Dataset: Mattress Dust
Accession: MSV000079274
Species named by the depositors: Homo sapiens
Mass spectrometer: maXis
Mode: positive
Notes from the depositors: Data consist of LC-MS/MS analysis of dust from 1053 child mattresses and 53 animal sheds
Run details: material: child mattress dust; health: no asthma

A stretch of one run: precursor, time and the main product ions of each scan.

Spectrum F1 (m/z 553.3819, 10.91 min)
553.3839 / 1000

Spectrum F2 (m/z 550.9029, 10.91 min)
117.0937 / 1000
173.1521 / 854

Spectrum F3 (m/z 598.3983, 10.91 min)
133.0868 / 119
144.0787 / 50
166.0917 / 45
177.1089 / 60
188.1019 / 47
598.3964 / 1000

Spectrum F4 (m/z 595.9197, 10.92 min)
133.0858 / 409
144.0792 / 1000
166.0920 / 486
177.1121 / 350
333.1886 / 263
377.2127 / 273
421.2405 / 439

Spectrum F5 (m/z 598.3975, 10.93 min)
133.0871 / 68
144.0765 / 133
166.0907 / 80
177.1120 / 68
188.1085 / 36
333.1911 / 54
377.2165 / 48
598.3951 / 1000

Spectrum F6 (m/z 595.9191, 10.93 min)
133.0861 / 1000
144.0753 / 588
166.0893 / 316
177.1140 / 742
333.1896 / 301
377.2108 / 591
421.2305 / 366
569.3214 / 303

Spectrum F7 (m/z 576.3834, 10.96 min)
133.0892 / 124
144.0775 / 77
177.1152 / 77
569.3140 / 45
576.3852 / 1000

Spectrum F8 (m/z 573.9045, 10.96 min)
133.0853 / 385
144.0770 / 936
166.0905 / 483
177.1119 / 1000
221.1340 / 376
377.2081 / 572
421.2402 / 336
525.2917 / 333
569.3153 / 367
571.4175 / 474

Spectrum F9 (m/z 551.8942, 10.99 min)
133.0869 / 773
144.0776 / 950
166.0931 / 1000
177.1149 / 909

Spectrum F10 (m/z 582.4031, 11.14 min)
173.1561 / 55
582.4031 / 1000

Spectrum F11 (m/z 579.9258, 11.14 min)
173.1547 / 1000

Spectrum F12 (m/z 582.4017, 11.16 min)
173.1508 / 33
582.4011 / 1000
